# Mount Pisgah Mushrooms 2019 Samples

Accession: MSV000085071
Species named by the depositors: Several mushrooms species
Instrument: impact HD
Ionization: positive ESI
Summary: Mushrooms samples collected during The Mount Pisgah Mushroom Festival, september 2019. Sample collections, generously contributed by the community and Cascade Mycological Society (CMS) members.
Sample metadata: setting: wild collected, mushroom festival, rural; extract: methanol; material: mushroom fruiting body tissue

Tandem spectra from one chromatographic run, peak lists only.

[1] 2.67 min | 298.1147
194.0606  100; 195.0620  5; 213.0566  37; 298.1136  68

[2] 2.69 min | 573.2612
194.0605  16; 213.0577  7; 298.1142  100; 299.1183  16

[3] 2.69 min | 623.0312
289.9325  6; 290.9139  4; 331.9449  11; 351.9504  7; 353.9467  4; 393.9650  17; 413.9698  10; 415.9668  10; 455.9814  15; 457.9789  4; 475.9893  16; 477.9862  32; 478.9836  4; 540.0034  80; 541.0070  9; 558.0148  25; 623.0322  100

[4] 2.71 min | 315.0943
105.0438  2; 107.0577  2; 143.0093  8; 163.0263  2; 175.0313  2; 195.0452  53; 196.0477  2; 197.0139  2; 200.9874  3; 211.0761  3; 213.0584  4; 229.0529  60; 230.0578  2; 271.0671  2; 315.0957  100

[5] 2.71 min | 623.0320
289.9311  6; 331.9433  7; 351.9517  7; 393.9629  22; 413.9709  12; 415.9663  10; 455.9830  16; 457.9789  5; 475.9912  16; 477.9862  31; 540.0043  92; 541.0084  8; 558.0160  31; 623.0316  100

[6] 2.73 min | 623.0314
125.9682  4; 269.9221  5; 289.9307  6; 331.9433  11; 351.9514  7; 373.9579  4; 393.9642  17; 413.9704  12; 415.9671  11; 455.9837  15; 457.9812  5; 475.9902  21; 477.9846  34; 540.0045  95; 541.0060  10; 558.0158  29; 623.0315  100

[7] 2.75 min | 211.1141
84.9327  9; 91.0266  10; 93.0401  4; 98.9480  4; 103.0267  8; 105.0167  7; 105.0432  6; 107.0215  17; 107.0597  5; 117.0081  5; 120.0545  9; 121.0058  4; 121.0577  8; 135.0205  62; 136.0258  7; 137.0043  9; 147.0934  5; 150.0052  5; 150.9924  4; 154.0527  6; 161.0081  4; 163.0185  100; 164.0227  23; 165.0359  8; 167.0516  6; 209.0269  29; 209.0994  4; 211.1140  14

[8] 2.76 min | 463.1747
195.0493  1; 207.0800  1; 213.0568  10; 214.0612  1; 271.0662  1; 273.0813  46; 274.0837  5; 299.0966  5; 357.1093  2; 359.1224  43; 360.1259  8; 461.1598  3; 463.1738  100

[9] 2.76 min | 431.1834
98.9471  1; 153.0314  5; 168.9977  1; 171.0428  12; 172.0438  2; 205.0330  1; 209.0304  2; 213.0566  6; 225.0548  1; 241.0520  2; 241.0941  1; 243.0689  14; 243.1229  1; 249.0930  1; 282.9995  1; 283.1028  32; 284.1057  5; 299.0992  5; 301.1143  45; 302.1183  10; 303.1216  1; 307.0653  1; 329.1105  15; 330.1191  1; 369.1776  2; 371.1227  1; 429.1679  2; 431.1824  100

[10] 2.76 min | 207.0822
89.0108  3; 107.0231  11; 117.0087  3; 119.0238  2; 120.0577  3; 135.0216  67; 136.0240  4; 136.9996  19; 145.0067  6; 149.0005  3; 161.0028  5; 161.0383  2; 163.0186  100; 164.0215  3; 167.0110  3; 175.0189  2; 177.9765  4; 189.0324  2

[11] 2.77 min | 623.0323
289.9326  4; 331.9443  8; 351.9499  6; 393.9634  14; 413.9724  11; 415.9665  12; 455.9828  15; 457.9799  4; 475.9907  17; 477.9850  29; 540.0040  78; 541.0054  8; 558.0157  25; 623.0303  100

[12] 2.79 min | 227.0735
69.0023  9; 81.0395  7; 91.0273  11; 98.9483  100; 100.9647  10; 104.9949  9; 105.0437  9; 112.9665  46; 116.9620  15; 124.9668  47; 128.9616  8; 130.9791  36; 142.9784  59; 144.9966  6; 146.9723  16; 148.9932  21; 154.9815  9; 159.0005  6; 160.9910  50; 167.0056  15; 172.9935  7; 179.0044  26; 191.0056  41; 199.0096  6; 209.0164  35; 211.0111  15; 217.0209  6; 227.0732  13

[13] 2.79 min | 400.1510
115.9351  2; 127.0136  2; 167.0108  2; 182.0309  2; 194.0607  100; 195.0645  10; 212.0730  6; 217.0303  2; 225.0541  5; 227.0726  17; 227.1145  2; 229.0537  36; 230.0553  5; 271.0445  2; 296.0997  3; 315.0933  38; 316.1035  2; 319.0532  2; 400.1512  73

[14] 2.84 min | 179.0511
79.0254  3; 89.0107  2; 103.0274  8; 105.0437  43; 107.0228  3; 115.0290  73; 116.0325  5; 131.0259  3; 132.0339  4; 133.0415  69; 134.0444  4; 142.0186  7; 143.0272  29; 144.0322  4; 160.0305  3; 161.0389  87; 162.0428  7; 171.0353  100; 172.0389  8

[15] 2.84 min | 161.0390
69.0016  4; 77.0093  9; 79.0278  6; 89.0119  6; 90.0156  3; 91.0264  7; 103.0262  6; 105.0427  30; 106.9979  3; 107.0234  7; 115.0288  100; 116.0321  4; 117.0344  3; 131.0236  6; 132.0310  4; 133.0410  38; 134.0462  3; 138.9865  2; 142.0190  10; 143.0270  28; 144.0371  6; 161.0391  32

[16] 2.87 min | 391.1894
71.0186  22; 88.9949  19; 95.0223  12; 111.0172  3; 113.0342  100; 114.0387  8; 129.0326  2; 131.0468  64; 132.0505  3; 149.0588  2

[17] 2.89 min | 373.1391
127.0125  1; 183.0436  14; 195.0441  2; 213.0565  35; 214.0598  2; 269.0862  61; 270.0902  7; 299.0981  4; 373.1384  100

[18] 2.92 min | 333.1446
69.0028  12; 87.0155  14; 143.0478  100; 144.0508  6; 185.0624  5

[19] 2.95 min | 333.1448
69.0030  11; 87.0157  19; 125.0734  4; 135.0922  3; 142.9784  4; 143.0473  100; 160.9937  4; 167.0848  4; 175.0945  3; 185.0627  7; 191.0887  3; 206.0335  3; 209.0677  3; 213.0284  6; 223.0358  3; 229.0938  3; 235.0282  4; 238.9813  3; 263.0574  3; 303.1493  3

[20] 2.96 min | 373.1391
67.0234  1; 71.0186  3; 88.9955  3; 95.0213  8; 113.0344  39; 114.0374  2; 127.0126  1; 131.0466  9; 183.0438  18; 184.0474  2; 213.0562  30; 214.0614  2; 269.0865  55; 270.0897  6; 371.1254  2; 373.1384  100

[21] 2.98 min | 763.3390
213.0561  4; 265.0942  2; 269.0883  4; 301.1137  6; 369.1436  3; 371.1216  7; 373.1388  95; 374.1429  14; 375.1446  2; 411.1567  2; 413.1722  100; 414.1743  27; 415.1787  4

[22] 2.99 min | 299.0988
127.0136  4; 195.0444  35; 196.0475  3; 213.0561  76; 214.0604  6; 247.0345  2; 299.0984  100

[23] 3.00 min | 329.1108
71.0183  7; 95.0213  4; 95.0591  4; 100.9629  4; 108.9341  4; 113.0346  5; 114.9207  4; 116.9380  12; 124.9645  5; 125.0703  4; 134.9514  12; 143.0477  6; 160.9709  4; 160.9925  4; 161.0400  3; 169.0253  20; 176.9666  12; 183.0456  24; 184.9912  4; 194.9761  6; 200.9676  5; 205.0266  4; 207.0974  4; 225.0654  8; 247.0398  10; 269.0859  41; 270.0872  12; 329.1096  100

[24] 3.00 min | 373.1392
95.0212  11; 113.0334  48; 116.9380  20; 124.9652  12; 131.0523  15; 132.9349  10; 134.9494  14; 142.9772  15; 158.9529  22; 160.9667  11; 160.9915  24; 176.9653  27; 179.0022  14; 180.0579  9; 183.0451  24; 187.0072  10; 197.0185  12; 200.9656  15; 202.9824  19; 213.0558  33; 218.9788  12; 220.9934  9; 229.0247  20; 244.9950  21; 247.0365  40; 269.0868  59; 333.0741  9; 373.1365  100

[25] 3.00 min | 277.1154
69.0027  29; 87.0157  100; 88.0193  4; 105.0281  10; 155.0490  9; 173.0614  6

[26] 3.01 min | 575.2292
195.0448  12; 213.0566  21; 214.0600  2; 247.0345  2; 296.0896  3; 299.0994  100; 300.1021  30; 301.1035  4; 315.0645  2; 333.0762  3

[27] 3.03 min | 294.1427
69.0025  23; 87.0155  100; 88.0197  4; 98.9483  4; 100.9639  17; 105.0281  20; 107.9998  3; 118.9768  4; 124.9668  12; 131.0462  3; 133.0104  4; 142.0157  6; 142.9790  32; 144.9941  3; 155.0489  12; 160.9916  30; 168.9976  5; 173.0611  11; 179.0032  18; 187.0090  12; 191.0731  4; 197.0150  7; 203.0051  3; 205.0207  9; 221.0174  4; 229.0224  22; 247.0349  29; 265.0446  8

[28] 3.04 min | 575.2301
195.0448  7; 213.0569  11; 299.0988  100; 300.1025  14; 301.1039  2

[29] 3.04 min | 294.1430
69.0026  15; 87.0156  100; 88.0191  4; 100.9641  4; 105.0281  22; 118.9754  3; 124.9653  5; 131.0456  2; 141.0071  3; 142.9786  10; 155.0486  12; 160.9929  8; 173.0600  11; 179.0031  8; 187.0094  4; 203.0064  3; 205.0219  3; 221.0195  2; 229.0248  6; 247.0326  5; 265.0511  4

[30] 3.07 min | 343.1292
69.0036  27; 87.0153  19; 95.0589  5; 124.9703  4; 127.0106  3; 131.0464  4; 141.0068  6; 142.9826  5; 147.0220  4; 148.9925  5; 155.0482  5; 158.9760  7; 171.0446  47; 172.0486  4; 186.9956  4; 193.0258  4; 203.1253  4; 213.0579  30; 217.0755  4; 221.0174  7; 239.0735  42; 245.0171  5; 265.0502  4; 299.1002  4; 341.1852  8; 343.1265  100
